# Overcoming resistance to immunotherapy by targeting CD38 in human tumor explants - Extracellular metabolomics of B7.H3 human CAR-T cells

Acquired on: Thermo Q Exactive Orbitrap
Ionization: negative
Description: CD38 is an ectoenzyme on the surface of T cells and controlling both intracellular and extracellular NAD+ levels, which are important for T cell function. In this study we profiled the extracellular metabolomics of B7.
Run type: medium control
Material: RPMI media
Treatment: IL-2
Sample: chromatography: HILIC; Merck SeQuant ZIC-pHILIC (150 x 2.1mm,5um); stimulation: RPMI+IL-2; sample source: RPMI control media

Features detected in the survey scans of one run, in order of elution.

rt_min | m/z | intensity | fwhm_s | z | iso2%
11.26 | 278.056 | 2.8e5 | 13 | - | -
11.26 | 217.976 | 2.3e5 | 9 | - | -
11.28 | 338.072 | 1.3e6 | 16 | 1 | -
11.28 | 328.937 | 1.2e6 | 22 | - | -
11.28 | 134.988 | 3.9e5 | 17 | - | -
11.28 | 207.005 | 2.7e5 | 20 | - | -
11.28 | 554.080 | 2.5e5 | 9 | - | -
11.28 | 294.082 | 2.2e5 | 17 | - | -
11.30 | 392.027 | 8.1e5 | 8 | - | -
11.30 | 183.029 | 2.5e5 | 21 | - | -
11.30 | 417.064 | 2.4e5 | 13 | - | -
11.30 | 135.013 | 2.2e5 | 17 | - | -
11.31 | 390.954 | 7.7e5 | 24 | - | -
11.31 | 273.024 | 7.6e5 | 25 | 1 | -
11.31 | 201.135 | 6.2e5 | 15 | - | -
11.31 | 176.020 | 5.8e5 | 9 | - | -
11.31 | 309.991 | 5.7e5 | 26 | - | -
11.31 | 348.955 | 4.3e5 | 28 | - | -
11.31 | 306.939 | 3.5e5 | 20 | - | -
11.31 | 352.040 | 2.7e5 | 16 | - | -
11.33 | 129.019 | 2.3e6 | 34 | - | -
11.33 | 310.988 | 2.3e6 | 24 | - | -
11.33 | 346.947 | 7.7e5 | 25 | - | -
11.33 | 231.109 | 4.9e5 | 12 | - | -
11.33 | 220.976 | 4.7e5 | 12 | - | -
11.33 | 321.046 | 4.4e5 | 14 | - | -
11.33 | 476.072 | 3.3e5 | 12 | - | -
11.33 | 123.902 | 2.8e5 | 58 | - | -
11.33 | 238.007 | 2.8e5 | 34 | - | -
11.33 | 269.030 | 2.1e5 | 8 | - | -
11.33 | 260.909 | 1.9e5 | 41 | - | -
11.35 | 178.051 | 1.4e6 | 12 | - | -
11.35 | 239.003 | 1.1e6 | 36 | - | -
11.35 | 313.019 | 3.6e5 | 10 | - | -
11.35 | 221.030 | 2.7e5 | 29 | - | -
11.35 | 197.009 | 2.6e5 | 9 | - | -
11.37 | 380.063 | 7.1e5 | 19 | 1 | -
11.37 | 363.037 | 5.9e5 | 20 | 1 | -
11.37 | 580.258 | 5.0e5 | 78 | - | -
11.37 | 397.079 | 2.4e5 | 25 | - | -
11.39 | 91.022 | 5.4e5 | 533 | - | -
11.39 | 179.019 | 3.2e5 | 14 | - | -
11.39 | 82.030 | 3.1e5 | 172 | - | -
11.39 | 379.068 | 3.0e5 | 17 | - | -
11.39 | 242.961 | 2.6e5 | 30 | - | -
11.39 | 350.053 | 2.1e5 | 19 | - | -
11.39 | 415.049 | 1.9e5 | 12 | - | -
11.41 | 388.965 | 1.4e6 | 21 | 1 | -
11.41 | 254.988 | 2.2e5 | 37 | - | -
11.43 | 247.045 | 3.3e5 | 12 | - | -
11.43 | 255.014 | 3.2e5 | 13 | - | -
11.43 | 249.061 | 2.4e5 | 16 | - | -
11.43 | 451.089 | 2.2e5 | 12 | - | -
11.45 | 432.092 | 3.5e5 | 12 | - | -
11.45 | 387.969 | 3.4e5 | 24 | - | -
11.45 | 267.035 | 2.8e5 | 13 | - | -
11.45 | 466.942 | 2.8e5 | 16 | - | -
11.45 | 353.053 | 2.7e5 | 23 | - | -
11.47 | 293.051 | 5.9e5 | 25 | 1 | -
11.47 | 425.080 | 5.8e5 | 10 | 1 | -
11.47 | 201.051 | 2.9e5 | 11 | - | -
11.47 | 374.073 | 2.4e5 | 15 | - | -
11.49 | 407.083 | 1.9e5 | 27 | - | -
11.51 | 204.999 | 3.5e5 | 18 | - | -
11.51 | 327.032 | 2.3e5 | 11 | - | -
11.51 | 522.077 | 2.0e5 | 16 | - | -
11.53 | 523.074 | 8.1e5 | 15 | 1 | -
11.53 | 275.040 | 6.9e5 | 20 | 1 | -
11.53 | 341.072 | 6.8e5 | 13 | 1 | -
11.53 | 275.088 | 4.7e5 | 9 | - | -
11.53 | 316.980 | 3.7e5 | 26 | - | -
11.53 | 319.030 | 2.4e5 | 14 | - | -
11.53 | 308.062 | 2.2e5 | 15 | - | -
11.53 | 665.215 | 1.9e5 | 22 | - | -
11.55 | 246.061 | 2.1e5 | 13 | - | -
11.55 | 192.023 | 2.1e5 | 33 | - | -
11.57 | 368.059 | 1.5e6 | 12 | 1 | 9
11.57 | 185.045 | 2.1e5 | 14 | - | -
11.57 | 409.098 | 2.1e5 | 63 | - | -
11.57 | 505.063 | 1.9e5 | 19 | - | -
11.59 | 334.046 | 2.3e6 | 13 | - | -
11.59 | 219.562 | 2.0e6 | 13 | 2 | -
11.59 | 454.088 | 1.9e6 | 12 | - | -
11.59 | 365.081 | 9.6e5 | 12 | 1 | -
11.59 | 257.030 | 7.4e5 | 14 | 1 | -
11.59 | 559.059 | 5.5e5 | 12 | 1 | -
11.59 | 379.050 | 3.1e5 | 13 | - | -
11.59 | 263.040 | 3.0e5 | 38 | - | -
11.59 | 558.062 | 2.7e5 | 12 | - | -
11.59 | 291.052 | 1.9e5 | 12 | - | -
11.61 | 335.006 | 6.8e5 | 8 | - | -
11.63 | 302.147 | 3.8e5 | 12 | - | -
11.63 | 246.991 | 2.7e5 | 13 | - | -
11.63 | 282.993 | 2.4e5 | 16 | - | -
11.65 | 300.949 | 9.6e5 | 11 | - | -
11.65 | 178.982 | 9.5e5 | 12 | - | -
11.65 | 222.972 | 5.9e5 | 11 | - | -
11.65 | 441.069 | 5.4e5 | 9 | 1 | -
11.65 | 299.953 | 2.6e5 | 9 | - | -
11.65 | 177.986 | 2.3e5 | 12 | - | -
11.66 | 157.014 | 2.9e5 | 15 | - | -
11.66 | 252.982 | 2.1e5 | 11 | - | -
11.68 | 139.040 | 7.9e5 | 9 | 1 | -
11.68 | 235.045 | 6.0e5 | 28 | 1 | -
11.68 | 201.040 | 3.4e5 | 20 | - | -
11.68 | 230.996 | 2.5e5 | 13 | - | -
11.70 | 194.905 | 4.8e5 | 33 | - | -
11.70 | 291.035 | 3.0e5 | 15 | - | -
11.70 | 451.072 | 2.5e5 | 15 | - | -
11.70 | 252.924 | 2.5e5 | 33 | - | -
11.72 | 190.035 | 3.6e5 | 11 | - | -
11.72 | 246.025 | 2.9e5 | 9 | - | -
11.72 | 336.898 | 2.7e5 | 28 | 1 | -
11.72 | 426.069 | 2.3e5 | 14 | - | -
11.74 | 146.046 | 9.8e5 | 11 | 1 | -
11.74 | 265.056 | 5.7e5 | 11 | - | -
11.74 | 309.046 | 3.2e5 | 13 | - | -
11.76 | 317.062 | 2.2e5 | 9 | - | -
11.76 | 174.954 | 2.0e5 | 51 | - | -
11.78 | 208.934 | 1.1e6 | 18 | - | -
11.78 | 154.947 | 8.6e5 | 46 | - | -
11.78 | 232.924 | 6.7e5 | 35 | - | -
11.78 | 258.920 | 4.7e5 | 40 | - | -
11.78 | 210.931 | 4.6e5 | 20 | - | -
11.78 | 286.911 | 3.2e5 | 18 | - | -
11.78 | 173.957 | 2.7e5 | 42 | 1 | -
11.78 | 259.012 | 2.2e5 | 11 | - | -
11.80 | 233.030 | 4.5e5 | 18 | - | -
11.82 | 187.024 | 7.0e5 | 17 | 1 | -
11.82 | 305.051 | 4.0e5 | 34 | 1 | -
11.82 | 276.931 | 2.1e5 | 39 | - | -
11.84 | 312.007 | 1.4e6 | 11 | - | -
11.84 | 389.985 | 4.0e5 | 11 | - | -
11.84 | 269.014 | 1.9e5 | 11 | - | -
11.86 | 390.981 | 1.6e6 | 11 | 1 | 6
11.86 | 236.023 | 3.3e5 | 8 | 1 | -
11.92 | 204.015 | 2.5e5 | 12 | - | -
11.94 | 305.062 | 2.8e5 | 12 | - | -
11.96 | 617.153 | 1.4e6 | 12 | 1 | 12
11.96 | 262.953 | 6.2e5 | 13 | - | -
11.96 | 340.930 | 4.4e5 | 13 | 1 | 11
11.96 | 308.072 | 4.2e5 | 12 | 2 | -
11.98 | 150.962 | 2.3e5 | 12 | - | -
11.98 | 208.946 | 1.9e5 | 11 | - | -
12.00 | 110.970 | 1.3e6 | 10 | - | -
12.00 | 289.948 | 1.0e6 | 12 | 1 | -
12.00 | 348.916 | 5.5e5 | 13 | 1 | 10
12.00 | 128.968 | 3.5e5 | 8 | - | -
12.00 | 228.921 | 3.1e5 | 11 | - | -
12.00 | 192.961 | 2.5e5 | 12 | - | -
12.00 | 444.904 | 2.2e5 | 11 | 1 | 42
12.02 | 220.939 | 2.1e6 | 8 | - | -
12.02 | 366.927 | 1.7e6 | 11 | 1 | 9
12.02 | 209.976 | 1.6e6 | 11 | - | -
12.02 | 290.946 | 8.2e5 | 10 | - | -
12.02 | 269.942 | 7.2e5 | 14 | - | -
12.02 | 132.995 | 6.9e5 | 10 | - | -
12.02 | 148.954 | 5.8e5 | 8 | - | -
12.02 | 312.942 | 5.0e5 | 7 | - | -
12.02 | 138.987 | 4.5e5 | 13 | - | -
12.02 | 96.960 | 4.4e5 | 6 | - | -
12.02 | 314.945 | 3.8e5 | 11 | - | -
12.02 | 211.971 | 3.3e5 | 11 | - | -
12.02 | 320.924 | 2.3e5 | 7 | - | -
12.02 | 424.919 | 2.3e5 | 6 | - | -
12.02 | 272.935 | 1.9e5 | 13 | - | -
12.04 | 113.024 | 1.2e6 | 71 | - | -
12.04 | 365.930 | 4.7e5 | 11 | - | -
12.04 | 88.991 | 3.5e5 | 8 | - | -
12.04 | 186.965 | 3.2e5 | 10 | - | -
12.04 | 298.916 | 3.0e5 | 8 | - | -
12.04 | 271.938 | 2.9e5 | 13 | 1 | -
12.04 | 202.941 | 2.4e5 | 8 | - | -
12.04 | 392.923 | 2.3e5 | 11 | 1 | -
12.06 | 88.985 | 3.6e5 | 8 | - | -
12.06 | 320.914 | 2.1e5 | 4 | - | -
12.08 | 208.937 | 6.3e5 | 6 | - | -
12.10 | 118.942 | 2.0e6 | 5 | - | -
12.10 | 98.956 | 1.6e6 | 4 | - | -
12.10 | 218.944 | 3.8e5 | 7 | - | -
12.12 | 217.035 | 2.0e6 | 15 | 1 | -
12.12 | 330.891 | 3.2e5 | 7 | - | -
12.12 | 253.914 | 2.7e5 | 11 | - | -
12.12 | 236.105 | 2.6e5 | 84 | - | -
12.12 | 272.918 | 2.2e5 | 5 | - | -
12.14 | 252.914 | 2.2e6 | 11 | - | -
12.14 | 293.175 | 2.1e6 | 321 | - | -
12.14 | 336.858 | 2.1e6 | 15 | - | -
12.14 | 293.051 | 2.0e6 | 14 | 1 | -
12.14 | 133.014 | 4.8e5 | 20 | - | -
12.14 | 434.826 | 3.8e5 | 13 | - | -
12.14 | 254.911 | 2.8e5 | 7 | - | -
12.14 | 304.981 | 2.1e5 | 12 | - | -
12.14 | 358.867 | 1.9e5 | 15 | - | -
12.16 | 351.037 | 1.8e6 | 11 | 1 | -
12.16 | 391.018 | 1.6e6 | 9 | 1 | -
12.16 | 218.905 | 8.5e5 | 14 | - | -
12.16 | 268.997 | 7.0e5 | 12 | - | -
12.16 | 350.041 | 4.8e5 | 12 | - | -
12.16 | 204.998 | 4.6e5 | 9 | - | -
